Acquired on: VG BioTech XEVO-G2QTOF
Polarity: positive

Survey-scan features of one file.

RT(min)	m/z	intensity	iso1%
11.03	130.160	3.8e2	-
11.03	240.156	5.6e2	25
11.03	282.250	4.2e2	-
11.03	181.991	3.8e2	-
11.03	293.213	3.5e2	-
11.04	617.418	3.3e2	-
11.04	240.162	5.3e2	-
11.04	187.126	5.0e2	-
11.04	254.153	3.7e2	-
11.04	459.319	3.3e2	-
11.04	354.413	3.2e2	-
11.04	357.353	4.8e2	-
11.04	236.144	4.3e2	-
11.04	251.186	3.6e2	-
11.04	391.283	3.5e2	-
11.05	136.022	4.0e2	-
11.05	542.260	3.9e2	-
11.05	207.161	5.2e2	-
11.05	377.326	3.8e2	-
11.05	236.143	4.4e2	-
11.05	100.075	4.1e2	-
11.06	279.234	6.3e2	-
11.06	340.347	4.5e2	-
11.06	249.257	3.2e2	-
11.06	459.310	3.2e2	-
11.06	235.181	4.7e2	-
11.06	297.240	5.7e2	-
11.06	295.226	4.5e2	-
11.07	611.318	4.6e2	-
11.07	240.159	7.3e2	-
11.07	315.253	4.7e2	-
11.07	268.279	3.3e2	-
11.07	187.124	4.2e2	-
11.07	599.398	3.2e2	-
11.07	271.279	8.4e2	-
11.08	391.277	4.4e2	-
11.08	356.355	5.1e2	-
11.08	240.162	5.4e2	-
11.08	251.188	3.5e2	-
11.09	459.301	3.3e2	-
11.09	268.079	3.3e2	-
11.09	226.179	7.1e2	-
11.09	191.961	3.6e2	-
11.09	354.408	3.5e2	-
11.09	236.144	5.8e2	-
11.09	89.506	4.4e2	-
11.10	268.271	4.1e2	-
11.10	200.165	3.5e2	-
11.10	184.988	3.2e2	-
11.10	153.137	5.7e2	-
11.10	187.126	4.8e2	-
11.10	315.255	3.3e2	-
11.11	226.181	7.8e2	19
11.11	279.231	6.8e2	-
11.11	124.086	6.1e2	-
11.11	526.435	3.4e2	-
11.11	110.520	3.5e2	-
11.11	236.144	5.7e2	-
11.11	295.226	3.6e2	-
11.11	184.984	3.5e2	-
11.11	283.284	7.0e2	-
11.12	235.179	6.3e2	-
11.12	297.241	4.5e2	28
11.12	284.268	3.8e2	-
11.12	130.162	3.5e2	-
11.12	200.161	3.4e2	-
11.12	265.252	3.2e2	-
11.12	170.097	4.1e2	-
11.12	158.119	3.4e2	-
11.12	284.296	4.8e2	-
11.13	255.230	3.2e2	-
11.13	371.104	4.5e2	-
11.13	181.987	4.5e2	-
11.13	181.122	7.9e2	-
11.13	256.260	5.0e2	-
11.13	212.200	4.0e2	-
11.14	282.222	8.4e2	24
11.14	256.265	5.4e2	-
11.14	293.213	3.4e2	-
11.14	146.980	8.2e2	-
11.14	226.183	6.1e2	-
11.14	270.276	3.3e2	-
11.14	235.180	6.1e2	-
11.14	395.361	6.0e2	-
11.14	158.117	3.6e2	-
11.15	240.160	8.4e2	-
11.15	112.018	4.5e2	-
11.15	245.116	3.2e2	-
11.15	337.328	3.3e2	-
11.16	354.412	4.3e2	-
11.16	200.165	3.7e2	-
11.16	198.150	3.5e2	-
11.16	254.154	4.7e2	-
11.16	615.403	4.1e2	-
11.17	142.097	5.7e2	-
11.17	592.268	4.5e2	-
11.17	228.198	4.1e2	-
11.17	592.259	3.5e2	-
11.17	293.208	3.3e2	-
11.17	270.277	4.1e2	-
11.18	240.157	7.4e2	-
11.18	244.191	3.4e2	-
11.18	251.184	3.4e2	-
11.18	589.250	7.3e2	-
11.18	281.247	6.1e2	25
11.18	236.142	5.9e2	-
11.18	295.230	3.6e2	-
11.18	141.959	5.5e2	-
11.18	593.259	3.6e2	-
11.18	200.163	3.2e2	-
11.18	297.243	3.7e2	-
11.18	592.264	7.6e2	-
11.18	591.255	6.4e2	-
11.18	173.133	5.4e2	17
11.19	589.242	8.8e2	41
11.19	594.280	7.1e2	-
11.19	187.126	5.1e2	-
11.19	589.257	4.8e2	-
11.19	228.196	9.1e2	-
11.19	209.153	7.8e2	-
11.19	208.167	6.3e2	-
11.19	295.225	3.4e2	-
11.19	191.143	5.6e2	-
11.20	240.156	6.7e2	-
11.20	173.131	6.2e2	19
11.20	254.152	4.2e2	-
11.20	240.161	7.6e2	-
11.21	142.099	3.8e2	-
11.21	207.162	3.7e2	-
11.21	184.985	4.9e2	-
11.21	628.496	3.6e2	-
11.21	293.213	3.3e2	-
11.22	270.278	4.8e2	-
11.22	283.260	3.6e2	-
11.22	589.251	6.1e2	-
11.22	235.177	4.3e2	-
11.22	338.341	6.6e2	-
11.22	501.103	4.6e2	-
11.22	499.100	3.9e2	-
11.22	89.508	3.8e2	-
11.22	435.293	3.3e2	-
11.23	661.403	7.2e2	-
11.23	130.158	6.9e2	-
11.23	615.403	3.6e2	-
11.23	496.413	3.2e2	-
11.23	479.280	8.0e2	-
11.23	295.223	4.1e2	-
11.23	479.274	6.8e2	-
11.23	163.112	3.6e2	-
11.23	244.192	4.9e2	-
11.24	149.024	3.8e2	-
11.24	593.282	3.7e2	-
11.24	661.413	7.7e2	48
11.24	136.022	3.9e2	-
11.24	237.149	3.4e2	-
11.24	295.227	3.2e2	-
11.24	451.289	3.5e2	-
11.25	451.284	4.1e2	-
11.25	381.241	3.4e2	-
11.25	240.159	7.2e2	-
11.25	339.340	3.5e2	-
11.26	297.245	3.3e2	-
11.26	661.421	4.8e2	-
11.26	112.018	4.7e2	-
11.26	349.175	3.3e2	-
11.26	279.229	4.0e2	-
11.27	599.401	4.6e2	-
11.27	391.279	3.4e2	-
11.27	187.126	4.2e2	-
11.27	384.352	5.5e2	-
11.27	207.158	5.4e2	-
11.27	142.098	4.1e2	-
11.27	200.164	4.0e2	-
11.28	245.114	3.5e2	-
11.28	111.020	7.8e2	-
11.28	254.152	4.5e2	-
11.28	202.179	3.3e2	-
11.28	422.304	7.1e2	-
11.28	184.985	3.8e2	-
11.28	158.116	3.5e2	-
11.29	240.160	8.5e2	-
11.29	385.343	3.3e2	-
11.30	104.107	8.0e2	-
11.30	600.420	5.9e2	-
11.30	385.349	4.0e2	-
11.30	141.958	8.7e2	-
11.30	479.280	5.2e2	-
11.30	270.280	3.5e2	-
11.31	236.144	7.1e2	-
11.31	662.414	4.4e2	-
11.31	385.353	4.2e2	-
11.31	381.240	3.4e2	-
11.31	235.180	5.2e2	-
11.31	124.088	5.9e2	-
11.31	565.144	3.3e2	-
11.31	615.405	5.0e2	37
11.32	283.262	3.7e2	-
11.32	479.270	3.5e2	47
11.32	451.283	3.4e2	-
11.32	661.410	7.0e2	-
11.32	299.700	4.9e2	-
11.32	112.017	3.4e2	-
11.33	184.984	4.5e2	-
11.33	183.988	4.0e2	-
11.33	251.188	3.3e2	-
11.33	235.182	5.9e2	-
11.33	170.096	3.6e2	-
11.33	354.410	3.3e2	-
11.34	394.218	4.1e2	-
11.34	181.987	3.5e2	-
11.34	299.203	5.7e2	-
11.34	234.964	4.9e2	-
11.34	158.117	5.8e2	-
11.34	339.348	6.2e2	-
11.34	599.425	4.3e2	-
11.34	293.207	3.4e2	-
11.35	110.520	3.8e2	-
11.35	136.021	3.8e2	-
11.35	279.230	3.6e2	-
11.35	295.228	3.4e2	-
11.35	100.076	3.2e2	-
11.35	240.156	8.3e2	-
11.36	183.988	4.6e2	-
11.36	142.097	3.8e2	-
11.36	236.963	3.7e2	-
11.36	158.117	6.8e2	-
11.37	289.142	4.2e2	-
11.37	207.158	3.9e2	-
11.37	251.185	3.2e2	-
11.37	279.234	3.8e2	-
11.37	349.177	3.5e2	-
11.37	422.309	3.7e2	-
11.37	226.176	6.3e2	-
11.37	180.987	3.4e2	-
11.38	610.187	3.7e2	-
11.38	245.118	3.2e2	-
11.38	235.181	4.2e2	-
11.38	384.356	3.4e2	-
11.38	289.144	4.5e2	-
11.39	281.246	3.4e2	-
11.39	240.158	5.6e2	26
11.39	299.203	3.8e2	-
11.39	184.986	4.3e2	-
11.39	354.404	3.2e2	-
11.39	384.348	3.4e2	-
11.39	611.186	3.2e2	-
11.39	254.153	5.3e2	-
11.39	393.212	4.4e2	-
11.39	245.112	4.2e2	-
11.40	339.345	5.4e2	-
11.40	138.997	3.2e2	-
11.40	104.110	3.8e2	-
11.41	236.142	7.9e2	-
11.41	295.226	3.4e2	-
11.42	245.116	5.1e2	-
11.42	171.143	3.9e2	-
11.42	158.114	3.8e2	-
11.45	235.177	3.8e2	-
11.45	187.125	4.0e2	-
11.45	207.158	3.9e2	-
11.45	607.298	4.4e2	-
11.45	234.962	4.2e2	-
11.46	254.154	5.8e2	-
11.46	183.988	4.1e2	-
11.46	146.980	5.9e2	-
11.47	310.310	7.7e2	-
11.47	284.287	5.2e2	-
11.47	289.140	5.2e2	-
11.47	234.962	3.2e2	-
11.47	282.297	7.1e2	-
11.47	226.182	4.6e2	-
11.47	254.158	3.8e2	-
11.47	138.995	3.3e2	-
11.47	235.181	3.2e2	-
11.48	985.648	5.7e2	-
11.48	207.162	3.2e2	-
11.48	245.116	5.0e2	-
11.48	146.980	4.5e2	-
11.48	240.163	5.3e2	-
11.48	184.984	3.6e2	-
11.48	254.148	3.3e2	-
11.48	436.347	3.2e2	-
11.49	897.580	3.2e2	-
11.49	335.202	3.4e2	-
11.49	124.086	7.6e2	11
11.49	1029.672	4.1e2	-
11.49	351.194	3.8e2	-
11.49	226.179	3.7e2	-
11.49	853.574	3.4e2	-
11.50	167.034	8.3e2	-
11.50	501.841	6.9e2	38
11.50	986.648	3.8e2	-
11.50	436.343	5.6e2	-
11.51	180.991	4.4e2	-
11.51	898.592	4.5e2	-
11.51	513.304	3.2e2	-
11.51	349.176	4.0e2	-
11.51	490.290	3.6e2	58
11.51	810.534	4.2e2	-
11.51	920.685	3.9e2	-
11.51	876.660	3.5e2	62
11.52	986.628	3.5e2	58
11.52	523.852	4.6e2	-
11.52	721.495	4.3e2	-
11.52	534.317	3.9e2	-
11.52	338.336	5.5e2	-
11.52	245.112	4.8e2	-
11.52	371.318	4.4e2	-
11.53	289.143	3.9e2	-
11.53	985.642	8.6e2	-
11.53	240.160	5.7e2	-
11.53	767.501	3.3e2	-
11.53	677.457	3.2e2	-
11.53	942.618	6.6e2	-
11.53	393.215	3.5e2	-
11.53	254.153	4.9e2	-
11.53	897.592	8.4e2	-
11.53	392.285	7.2e2	-
11.53	744.580	5.3e2	-
11.53	854.581	3.4e2	-
11.53	289.139	3.4e2	-
11.53	349.177	3.3e2	-
11.54	146.980	5.7e2	-
11.54	943.614	3.7e2	-
11.54	809.540	8.9e2	-
11.54	853.563	7.7e2	-
11.54	225.164	6.1e2	-
11.54	245.116	5.0e2	-
11.54	722.485	4.1e2	-
11.54	409.269	3.8e2	-
11.54	240.157	3.7e2	-
11.54	393.221	3.3e2	-
11.55	89.506	7.5e2	-
11.55	236.141	6.6e2	-
11.55	766.517	5.9e2	41
11.55	656.539	5.5e2	-
11.55	985.667	3.9e2	-
11.55	207.159	3.7e2	-
11.55	512.310	3.4e2	-
11.55	180.988	4.4e2	-
11.55	512.301	6.5e2	22
11.55	985.640	6.0e2	-
11.55	430.247	3.5e2	-
11.55	701.554	4.5e2	-
11.55	501.849	3.9e2	-
11.55	202.179	3.5e2	-
11.55	809.565	3.6e2	-
11.55	501.832	3.3e2	-
11.55	335.200	3.2e2	-
11.56	289.142	4.4e2	-
11.56	512.293	3.9e2	-
11.56	700.558	7.8e2	-
11.56	788.602	3.9e2	-
11.56	89.506	7.7e2	-
11.56	809.528	7.7e2	-
11.56	634.438	7.3e2	-
11.56	226.180	4.3e2	-
11.56	183.985	3.9e2	-
11.56	254.157	3.6e2	-
11.56	338.342	8.8e2	25
11.56	942.633	6.3e2	-
11.56	240.155	4.1e2	-
11.56	786.451	3.5e2	-
11.56	701.564	3.5e2	-
11.57	700.563	8.7e2	32
11.57	810.557	3.3e2	-
11.57	590.407	4.3e2	-
11.57	786.473	8.1e2	-
11.57	766.524	5.7e2	-
11.57	225.171	4.3e2	-
11.57	941.612	7.6e2	-
11.57	678.453	6.2e2	-
11.57	240.165	3.4e2	-
11.57	678.465	7.8e2	-
11.57	180.990	3.8e2	-
11.57	184.989	3.4e2	-
11.58	744.589	5.9e2	-
11.58	657.536	5.3e2	-
11.58	392.294	3.7e2	-
11.58	183.987	6.3e2	-
11.58	545.373	6.1e2	-
11.58	234.963	3.8e2	-
11.58	590.413	5.4e2	-
11.58	722.505	4.9e2	-
11.58	545.395	4.9e2	-
11.58	109.023	3.2e2	-
11.59	941.635	3.8e2	-
11.59	898.610	3.6e2	-
11.59	104.109	4.1e2	-
11.59	719.383	3.7e2	-
11.59	701.559	3.2e2	-
11.59	110.524	3.2e2	-
11.59	809.530	8.3e2	-
11.59	585.471	3.2e2	-
11.59	546.382	4.7e2	-
11.59	171.149	6.8e2	-
11.59	240.158	5.0e2	-
11.59	502.355	5.0e2	-
11.59	282.298	3.4e2	-
11.60	236.142	6.4e2	-
